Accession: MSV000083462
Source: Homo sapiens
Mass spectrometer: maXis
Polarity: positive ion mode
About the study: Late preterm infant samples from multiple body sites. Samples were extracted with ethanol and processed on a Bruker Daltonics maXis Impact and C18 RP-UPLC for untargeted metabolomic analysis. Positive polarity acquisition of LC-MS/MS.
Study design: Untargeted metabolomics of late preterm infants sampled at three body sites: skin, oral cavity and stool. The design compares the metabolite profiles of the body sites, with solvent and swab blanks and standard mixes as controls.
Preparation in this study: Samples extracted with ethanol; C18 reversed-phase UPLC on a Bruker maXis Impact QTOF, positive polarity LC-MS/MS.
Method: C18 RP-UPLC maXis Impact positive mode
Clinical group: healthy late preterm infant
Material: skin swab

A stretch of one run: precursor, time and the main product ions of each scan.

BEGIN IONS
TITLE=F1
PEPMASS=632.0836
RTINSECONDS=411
133.090 100
177.118 46
89.064 42
247.214 41
291.240 27
124.085 25
121.070 24
102.071 21
407.217 20
165.095 18
451.245 17
144.081 17
146.099 16
147.083 14
365.149 11
495.276 10
163.082 10
496.274 9
END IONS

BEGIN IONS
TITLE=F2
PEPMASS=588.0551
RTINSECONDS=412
133.090 100
89.064 68
247.215 55
121.069 54
242.293 53
177.119 48
451.246 36
124.084 30
407.217 29
102.071 27
291.241 26
165.095 24
243.296 23
495.275 22
147.085 21
144.082 18
146.098 16
80.057 13
END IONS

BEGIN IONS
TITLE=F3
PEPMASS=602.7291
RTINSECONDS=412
133.090 100
89.064 54
177.118 53
247.214 51
121.069 45
365.148 38
291.242 31
124.085 31
407.217 29
102.072 27
451.245 27
144.081 26
165.097 26
495.275 21
146.099 18
147.086 15
166.095 14
363.193 12
END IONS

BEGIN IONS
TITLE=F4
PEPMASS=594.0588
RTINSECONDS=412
133.090 100
247.214 52
177.118 50
121.069 49
89.064 48
451.247 40
407.218 39
291.242 35
144.081 33
495.273 32
166.097 24
124.085 21
165.096 20
102.072 19
146.098 16
248.218 16
221.147 15
155.104 15
END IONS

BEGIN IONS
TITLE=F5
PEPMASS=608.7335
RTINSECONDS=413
133.090 100
605.442 98
247.212 57
177.117 55
606.446 50
89.064 48
121.069 47
124.085 44
144.082 43
166.096 43
451.246 40
291.241 37
407.215 36
102.071 33
495.273 32
363.189 21
165.096 18
188.109 16
END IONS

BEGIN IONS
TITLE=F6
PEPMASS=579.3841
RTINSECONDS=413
133.091 100
247.214 69
121.069 62
177.118 61
89.064 60
451.247 41
407.216 38
495.272 33
166.096 33
291.241 31
144.082 29
124.085 28
147.085 23
102.072 23
165.096 22
146.097 22
242.292 17
363.190 17
END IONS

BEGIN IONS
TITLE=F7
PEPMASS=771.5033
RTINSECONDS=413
133.091 100
768.480 74
768.984 73
247.215 62
177.119 54
291.243 51
89.064 47
769.492 39
121.069 29
144.083 29
124.086 24
166.097 23
407.220 20
102.072 17
451.247 16
165.097 16
769.991 16
155.105 16
END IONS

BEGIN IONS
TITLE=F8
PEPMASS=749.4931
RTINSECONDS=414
133.091 100
746.466 77
746.970 71
291.243 59
247.215 58
177.119 57
89.064 43
747.474 30
124.086 24
144.083 24
121.069 24
165.097 21
166.097 21
155.106 17
451.249 17
407.220 16
188.110 16
221.147 16
END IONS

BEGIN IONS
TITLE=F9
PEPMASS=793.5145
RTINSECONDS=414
133.091 100
791.001 83
790.493 77
291.243 63
247.215 61
177.119 60
791.511 46
89.064 36
144.083 32
166.097 24
451.248 23
792.009 23
165.098 21
407.220 20
221.147 19
124.085 18
188.110 18
121.069 18
END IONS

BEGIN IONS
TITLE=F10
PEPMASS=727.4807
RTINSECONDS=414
133.091 100
724.450 81
724.955 62
247.215 62
177.119 46
291.243 45
89.064 38
725.459 36
121.070 24
124.086 24
166.096 20
144.082 18
165.098 18
155.105 17
102.072 16
221.146 14
407.220 13
495.275 13
END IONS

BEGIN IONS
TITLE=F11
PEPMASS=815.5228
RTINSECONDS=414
815.517 100
133.091 14
813.016 12
812.509 8
177.119 8
813.525 7
291.243 7
247.215 6
89.064 4
144.082 4
166.096 3
451.246 3
188.109 2
221.147 2
165.097 2
292.246 2
407.222 2
495.274 2
END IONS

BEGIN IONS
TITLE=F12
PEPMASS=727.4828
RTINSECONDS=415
133.092 100
724.457 71
724.960 66
247.217 54
177.120 46
291.244 43
89.065 41
725.462 38
121.070 28
144.084 23
124.086 21
166.097 19
451.250 18
165.099 17
147.087 17
102.073 15
155.106 15
146.100 15
END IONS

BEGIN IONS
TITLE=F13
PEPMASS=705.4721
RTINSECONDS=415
365.152 100
366.156 20
133.092 14
702.442 12
702.945 9
247.216 8
177.120 7
291.245 6
703.447 5
89.065 4
121.071 4
124.087 3
163.082 3
165.098 3
144.083 3
166.098 3
451.249 2
147.086 2
END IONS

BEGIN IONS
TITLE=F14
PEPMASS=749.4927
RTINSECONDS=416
133.092 100
746.471 90
746.977 81
247.217 59
177.120 58
291.244 56
89.064 40
747.483 39
144.083 30
451.249 28
166.097 27
121.070 26
165.098 22
102.073 19
124.087 19
407.222 18
495.280 15
147.087 15
END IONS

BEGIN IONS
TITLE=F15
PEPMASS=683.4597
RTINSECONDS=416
680.429 100
133.092 95
680.931 70
247.217 60
177.120 48
291.245 45
681.435 40
89.065 36
121.070 35
165.098 22
124.086 22
102.072 18
147.087 18
451.248 18
144.083 18
155.105 16
166.099 15
407.222 14
END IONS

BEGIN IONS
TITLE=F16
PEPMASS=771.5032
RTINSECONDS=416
771.493 100
133.091 12
768.486 9
768.992 8
247.217 7
177.120 6
291.245 5
769.496 5
89.065 4
144.083 4
166.098 3
451.250 3
769.997 2
121.070 2
124.086 2
188.111 2
102.072 2
407.223 2
END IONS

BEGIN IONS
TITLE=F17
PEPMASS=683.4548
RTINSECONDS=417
680.431 100
133.092 88
680.932 62
247.217 55
291.246 43
177.121 41
89.065 37
681.436 35
121.071 29
165.099 19
144.084 19
102.073 19
124.087 18
451.251 17
147.087 16
166.099 15
407.222 14
248.220 13
END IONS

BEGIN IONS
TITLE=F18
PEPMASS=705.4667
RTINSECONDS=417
365.153 100
702.445 60
133.092 50
702.948 47
247.217 33
291.245 26
177.121 25
89.065 23
703.450 22
366.157 20
121.071 16
144.084 13
451.251 12
124.087 12
166.098 12
165.099 10
495.280 9
102.073 9
END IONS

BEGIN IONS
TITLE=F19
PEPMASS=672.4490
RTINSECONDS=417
133.092 100
247.217 74
177.121 56
291.245 55
451.251 53
89.065 47
407.223 41
495.280 41
144.084 37
121.071 34
166.098 30
669.417 26
147.087 23
539.307 19
221.148 18
188.112 18
363.193 17
165.099 17
END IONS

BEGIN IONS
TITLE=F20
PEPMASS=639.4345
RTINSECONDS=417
636.403 100
636.905 70
133.092 68
247.218 46
637.406 34
177.121 31
291.245 31
121.070 30
89.065 29
124.087 16
144.083 15
102.073 15
165.100 14
166.099 12
407.222 12
451.250 12
147.087 12
146.100 11
END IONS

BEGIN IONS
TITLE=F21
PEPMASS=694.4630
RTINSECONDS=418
133.092 100
247.218 82
291.245 62
177.120 54
89.065 43
451.252 42
144.084 40
407.222 39
691.428 33
121.071 32
495.281 31
166.099 31
147.086 21
691.930 20
165.099 19
221.150 19
669.406 18
188.112 17
END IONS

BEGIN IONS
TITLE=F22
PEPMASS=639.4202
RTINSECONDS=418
639.411 100
636.402 14
133.092 9
636.904 9
247.216 6
637.405 5
89.065 4
121.070 4
177.120 4
291.245 3
124.087 3
165.099 2
451.250 2
147.087 2
407.223 2
102.073 2
144.083 2
166.098 2
END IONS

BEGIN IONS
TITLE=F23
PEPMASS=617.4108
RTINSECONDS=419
614.388 100
614.891 71
133.092 62
247.217 41
615.392 32
89.065 31
121.071 29
177.121 27
291.244 27
540.031 22
124.087 18
165.099 14
144.083 14
451.251 14
147.087 13
102.072 12
407.221 12
495.278 11
END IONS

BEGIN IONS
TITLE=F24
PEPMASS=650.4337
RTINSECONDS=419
133.092 100
247.217 88
291.244 62
89.065 55
451.251 55
177.120 52
144.084 48
407.223 47
495.278 41
121.070 37
166.098 33
337.120 33
647.396 27
165.099 22
147.089 20
625.380 19
221.150 18
363.194 16
END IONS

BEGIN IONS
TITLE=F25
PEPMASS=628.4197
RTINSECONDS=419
133.092 100
247.217 78
451.251 67
89.064 65
177.120 60
407.222 57
291.244 45
495.275 41
121.071 39
625.386 38
144.083 31
363.195 24
166.098 24
147.087 22
165.098 22
539.310 21
625.064 21
603.363 17
END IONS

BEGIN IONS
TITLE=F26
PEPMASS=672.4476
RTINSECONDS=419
133.092 100
247.217 67
291.246 61
89.065 52
177.120 49
451.251 41
669.415 38
144.084 36
407.223 33
495.277 27
121.071 25
166.099 24
147.087 22
647.395 20
669.916 17
363.197 16
248.222 16
188.114 15
END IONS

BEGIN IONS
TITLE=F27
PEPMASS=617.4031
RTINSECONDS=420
617.396 100
614.387 12
133.092 8
614.889 7
247.216 5
540.029 5
615.393 4
89.065 3
177.119 3
121.070 3
291.245 3
451.250 2
165.099 2
407.221 2
147.086 2
144.084 2
124.087 2
478.010 2
END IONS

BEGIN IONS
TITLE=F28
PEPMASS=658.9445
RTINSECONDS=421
133.092 100
247.216 79
365.151 72
177.120 54
291.244 48
89.065 47
121.071 34
451.251 32
144.083 27
407.222 25
166.098 25
165.100 23
188.113 21
495.277 20
147.087 19
155.106 18
102.072 17
124.086 17
END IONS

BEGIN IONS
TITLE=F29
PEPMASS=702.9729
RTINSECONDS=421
133.092 100
365.153 97
247.217 62
291.245 59
177.120 52
89.064 43
121.070 35
166.098 34
144.083 29
451.249 27
147.086 26
124.086 25
165.098 24
221.148 18
407.222 18
188.111 17
495.280 15
155.107 13
END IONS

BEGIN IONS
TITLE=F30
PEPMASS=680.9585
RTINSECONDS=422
365.151 100
133.091 56
337.118 37
247.216 36
177.119 27
89.064 25
291.244 24
366.155 19
121.071 19
451.251 15
144.083 15
166.097 14
147.087 12
407.222 12
495.280 10
165.099 10
338.122 10
102.073 9
END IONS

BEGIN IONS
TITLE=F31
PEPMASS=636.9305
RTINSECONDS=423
133.092 100
247.216 68
291.244 49
89.065 49
121.071 41
177.120 40
451.249 31
144.083 30
337.120 28
407.222 28
166.098 23
165.098 22
495.280 19
102.072 18
221.147 17
147.086 17
188.112 17
248.218 14
END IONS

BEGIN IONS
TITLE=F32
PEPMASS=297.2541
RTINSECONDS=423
183.145 100
169.166 29
95.089 25
251.247 19
109.106 18
169.130 15
81.074 14
121.106 10
184.150 9
93.073 8
107.091 6
123.120 6
135.123 6
151.153 5
97.106 5
113.064 4
155.149 4
83.090 4
END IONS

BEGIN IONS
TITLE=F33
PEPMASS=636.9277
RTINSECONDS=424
133.091 100
337.118 80
247.215 76
291.243 55
121.069 51
89.064 50
144.083 50
177.120 45
451.247 37
338.121 35
407.219 30
495.273 25
166.097 22
633.441 21
165.097 21
124.086 18
248.218 18
135.085 17
END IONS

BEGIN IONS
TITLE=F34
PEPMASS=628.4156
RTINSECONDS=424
133.092 100
337.116 74
89.064 64
247.215 61
353.213 59
371.226 58
407.220 52
177.118 47
291.242 45
451.246 42
603.362 38
625.383 38
495.274 37
624.889 36
121.070 35
144.083 34
147.087 33
625.064 27
END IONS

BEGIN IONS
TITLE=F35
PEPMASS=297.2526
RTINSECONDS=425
183.144 100
153.133 75
95.089 42
135.122 36
169.127 32
251.246 26
169.166 26
107.090 24
81.074 24
121.106 24
109.105 22
83.090 22
93.074 21
184.148 13
79.058 11
97.068 11
83.052 11
261.232 9
END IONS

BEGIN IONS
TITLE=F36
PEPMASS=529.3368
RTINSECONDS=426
529.335 100
526.326 12
526.829 9
527.331 6
121.070 5
247.215 5
133.089 5
526.997 4
526.659 4
177.118 4
89.064 3
291.243 3
451.247 2
165.097 2
149.099 2
147.085 2
407.218 2
124.085 2
END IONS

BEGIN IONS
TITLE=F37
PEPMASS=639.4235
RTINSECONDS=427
639.422 100
133.091 4
636.395 4
636.898 3
177.121 2
637.397 2
89.064 2
451.247 2
121.069 2
166.094 1
291.242 1
144.082 1
407.221 1
247.214 1
495.272 1
248.222 1
149.105 1
147.086 1
END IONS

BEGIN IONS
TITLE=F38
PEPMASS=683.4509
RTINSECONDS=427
683.451 100
366.152 8
365.149 7
133.091 5
337.117 4
680.427 4
338.120 3
680.929 3
681.435 2
144.082 2
177.119 2
261.231 2
407.221 2
121.067 2
247.213 2
291.243 2
451.245 1
89.063 1
END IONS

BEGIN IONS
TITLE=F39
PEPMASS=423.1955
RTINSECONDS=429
423.194 100
301.152 37
420.296 36
421.299 9
302.157 6
371.224 5
180.997 4
353.210 3
372.231 2
354.219 2
419.194 1
375.220 1
164.086 1
371.189 1
294.155 1
152.999 1
105.040 1
357.252 1
END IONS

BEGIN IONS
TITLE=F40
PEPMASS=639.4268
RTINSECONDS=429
639.426 100
133.091 7
636.398 4
177.119 3
636.900 3
637.409 2
144.084 2
89.063 2
341.218 2
291.244 2
247.217 1
261.230 1
121.070 1
495.274 1
407.222 1
149.102 1
147.086 1
135.085 1
END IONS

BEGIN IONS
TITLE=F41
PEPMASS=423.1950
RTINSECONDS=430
423.195 100
420.298 36
301.153 28
421.305 14
371.225 10
302.157 6
353.213 5
105.038 2
180.994 2
277.104 2
177.119 2
153.001 2
372.225 2
243.110 2
END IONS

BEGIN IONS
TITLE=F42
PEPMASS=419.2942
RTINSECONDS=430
419.293 100
163.082 5
301.153 4
371.221 3
105.038 2
293.147 2
416.762 2
353.213 2
169.021 1
162.984 1
171.069 1
164.083 1
187.034 1
112.053 1
335.203 1
334.183 1
163.029 1
END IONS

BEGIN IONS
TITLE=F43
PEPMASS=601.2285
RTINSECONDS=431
601.228 100
381.110 19
233.088 15
479.186 9
382.115 4
599.379 3
480.190 2
177.121 2
133.092 2
261.233 2
234.090 2
121.071 1
89.064 1
144.083 1
261.121 1
409.135 1
163.079 1
149.062 1
END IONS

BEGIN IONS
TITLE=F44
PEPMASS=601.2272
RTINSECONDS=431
601.229 100
381.110 18
233.087 18
479.188 13
382.113 4
480.189 4
234.091 2
133.092 2
599.381 2
121.069 1
89.065 1
149.065 1
261.233 1
261.122 1
177.121 1
495.275 1
421.147 1
407.221 1
END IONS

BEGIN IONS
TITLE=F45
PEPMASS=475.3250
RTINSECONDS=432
473.364 100
475.326 98
472.317 28
472.819 19
133.091 5
89.065 4
251.094 3
177.122 3
428.336 3
124.087 2
251.064 2
333.199 2
427.340 2
233.080 2
85.108 2
450.304 2
END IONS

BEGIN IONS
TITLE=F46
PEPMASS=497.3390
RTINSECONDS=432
497.338 100
494.829 11
494.327 11
495.317 10
133.092 6
89.064 5
177.118 3
124.086 2
144.083 2
241.226 2
375.211 2
207.065 2
472.312 2
277.101 2
135.087 2
121.071 1
251.090 1
102.071 1
END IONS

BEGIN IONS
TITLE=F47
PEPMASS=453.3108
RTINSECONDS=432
453.311 100
450.299 37
450.807 18
451.288 9
133.090 8
89.064 7
277.107 5
172.950 5
177.121 4
428.288 4
251.061 3
251.095 3
241.226 3
189.052 3
397.215 3
149.067 3
369.170 3
177.064 3
END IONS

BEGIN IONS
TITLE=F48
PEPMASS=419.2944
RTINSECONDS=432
419.293 100
163.084 6
301.154 4
371.224 3
105.038 3
353.210 2
293.148 2
417.275 2
141.022 2
239.160 1
347.195 1
163.055 1
416.768 1
180.997 1
251.085 1
197.018 1
333.186 1
END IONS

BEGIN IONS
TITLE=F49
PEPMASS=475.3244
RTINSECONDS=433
475.326 100
473.362 93
472.316 27
472.818 16
133.092 7
89.064 6
177.118 5
154.089 4
251.089 3
381.333 3
450.305 3
450.806 3
142.090 2
277.104 2
427.337 2
428.342 2
END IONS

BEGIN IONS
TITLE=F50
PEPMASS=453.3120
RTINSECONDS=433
453.310 100
450.303 35
450.800 27
89.064 13
451.294 8
133.092 8
251.090 7
428.290 6
369.177 4
296.206 4
251.063 4
277.102 3
161.065 3
124.084 3
233.076 3
205.098 3
87.050 3
177.117 3
END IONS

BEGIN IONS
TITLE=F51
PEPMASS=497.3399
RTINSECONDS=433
497.338 100
494.328 14
494.830 11
495.310 6
133.091 6
177.119 3
89.063 3
251.087 2
102.072 2
121.074 2
144.083 2
277.105 2
495.828 2
296.207 2
419.238 2
209.124 1
333.200 1
241.228 1
END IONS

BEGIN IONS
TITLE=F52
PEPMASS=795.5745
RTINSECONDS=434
795.574 100
793.500 1
793.559 1
133.093 1
794.005 1
792.495 1
177.120 1
END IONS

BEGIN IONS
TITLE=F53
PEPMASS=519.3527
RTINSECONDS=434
519.351 100
517.391 60
516.345 13
516.845 7
177.119 4
133.091 4
89.064 2
333.199 2
517.847 2
251.090 1
146.101 1
516.297 1
121.068 1
144.084 1
262.136 1
END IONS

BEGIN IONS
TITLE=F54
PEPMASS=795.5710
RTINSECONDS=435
795.572 100
793.554 1
133.092 1
793.498 1
793.999 1
792.490 1
END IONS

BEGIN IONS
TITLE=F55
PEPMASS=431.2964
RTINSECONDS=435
429.332 100
431.296 43
428.786 40
428.287 32
133.090 13
277.102 8
406.276 7
251.086 6
233.078 4
274.200 4
149.066 4
205.101 3
89.061 3
102.073 3
429.247 3
177.122 3
406.776 3
END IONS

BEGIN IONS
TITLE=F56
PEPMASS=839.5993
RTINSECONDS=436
839.598 100
837.584 4
133.090 1
177.117 1
END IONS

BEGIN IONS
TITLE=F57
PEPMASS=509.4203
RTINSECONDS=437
507.344 100
133.091 15
89.064 12
177.117 8
333.196 3
377.224 2
506.331 2
END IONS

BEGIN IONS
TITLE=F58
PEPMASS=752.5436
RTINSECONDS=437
752.544 100
749.465 3
749.520 1
749.972 1
END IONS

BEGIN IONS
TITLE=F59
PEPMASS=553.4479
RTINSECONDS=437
551.371 100
133.090 42
89.064 27
177.118 23
551.852 7
551.298 5
333.195 4
371.240 4
85.103 4
144.082 4
527.831 4
186.094 3
71.090 3
134.095 3
550.376 3
163.084 3
183.221 3
315.303 3
END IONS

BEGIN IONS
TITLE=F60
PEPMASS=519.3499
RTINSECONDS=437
519.348 100
517.387 44
516.342 12
516.841 9
133.090 5
177.118 3
89.063 2
333.203 1
207.062 1
221.145 1
144.083 1
494.829 1
517.850 1
289.172 1
END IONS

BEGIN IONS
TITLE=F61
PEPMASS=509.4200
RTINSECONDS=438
507.343 100
133.090 35
89.063 27
177.118 15
85.105 7
327.211 5
340.230 4
283.182 4
289.163 4
333.191 4
149.067 3
144.081 3
495.409 3
296.201 3
209.128 3
483.312 3
221.141 2
419.244 2
END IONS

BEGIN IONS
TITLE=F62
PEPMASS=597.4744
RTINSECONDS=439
595.395 100
133.089 97
89.063 52
381.104 48
177.118 42
233.085 28
149.065 19
85.104 17
479.179 14
163.080 14
595.876 14
221.143 10
594.362 9
149.101 8
553.445 8
271.268 7
127.152 7
594.408 7
END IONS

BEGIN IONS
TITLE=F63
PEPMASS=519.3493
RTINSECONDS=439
517.385 100
519.348 41
516.338 6
516.843 3
END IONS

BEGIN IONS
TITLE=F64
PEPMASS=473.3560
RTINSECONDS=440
473.359 100
89.063 3
133.091 1
251.090 1
177.119 1
207.059 1
471.341 1
277.103 1
117.095 1
102.069 1
470.300 1
80.058 1
450.800 1
221.048 1
121.069 1
318.216 1
END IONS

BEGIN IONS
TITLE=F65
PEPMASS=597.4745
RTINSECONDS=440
133.089 100
595.393 57
177.117 37
89.062 37
381.106 18
233.085 14
595.870 13
134.093 11
85.106 11
111.121 7
479.177 7
125.135 7
149.062 6
183.218 6
362.235 6
163.079 6
595.266 6
87.049 6
END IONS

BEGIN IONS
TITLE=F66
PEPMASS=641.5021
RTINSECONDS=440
133.090 100
639.422 62
177.117 43
89.063 40
638.396 16
221.143 15
85.104 15
406.268 14
639.902 12
71.090 10
113.136 10
183.224 10
127.152 10
337.116 9
134.095 9
283.189 7
265.172 7
638.907 7
END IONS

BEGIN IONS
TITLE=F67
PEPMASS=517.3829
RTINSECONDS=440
517.386 100
515.359 2
133.090 2
514.331 2
177.119 2
89.063 2
514.830 1
333.198 1
494.831 1
134.092 1
340.219 1
449.186 1
END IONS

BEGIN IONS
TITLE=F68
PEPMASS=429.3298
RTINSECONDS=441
429.332 100
251.086 2
406.268 2
277.104 1
89.065 1
274.187 1
207.058 1
133.102 1
133.088 1
406.767 1
95.091 1
321.127 1
102.072 1
197.019 1
411.377 1
233.076 1
145.104 1
177.115 1
END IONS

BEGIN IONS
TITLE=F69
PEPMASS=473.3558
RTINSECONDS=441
473.358 100
471.340 2
89.064 2
133.089 2
450.300 2
251.087 1
207.065 1
365.156 1
205.097 1
318.214 1
225.071 1
277.102 1
137.103 1
END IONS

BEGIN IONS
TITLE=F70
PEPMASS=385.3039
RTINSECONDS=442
385.304 100
277.104 4
251.085 4
362.746 2
207.060 2
321.132 2
362.250 1
233.075 1
163.035 1
196.092 1
225.075 1
END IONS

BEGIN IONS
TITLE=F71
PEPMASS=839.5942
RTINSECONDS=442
839.595 100
837.574 2
501.273 1
133.091 1
END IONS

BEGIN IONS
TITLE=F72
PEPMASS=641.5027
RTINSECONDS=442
133.090 100
177.117 45
89.063 44
639.415 36
325.208 22
337.115 18
221.141 13
638.394 13
639.902 13
85.106 8
134.094 8
117.098 7
113.136 7
183.217 7
111.120 6
638.906 6
641.507 6
127.152 6
END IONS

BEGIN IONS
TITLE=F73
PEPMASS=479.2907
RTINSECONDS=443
219.011 100
137.004 44
191.016 17
201.000 10
293.085 9
220.014 9
349.150 9
237.023 8
275.075 7
133.091 6
477.331 6
193.068 5
147.025 4
89.062 3
155.015 3
476.324 3
163.021 3
173.005 3
END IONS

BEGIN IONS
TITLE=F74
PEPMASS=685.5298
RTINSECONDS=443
133.090 100
177.117 49
89.064 32
683.435 27
221.145 13
183.217 13
682.458 11
117.095 11
271.270 10
127.153 10
683.934 10
85.105 9
682.422 9
113.137 9
227.244 8
134.094 7
265.173 7
178.123 6
END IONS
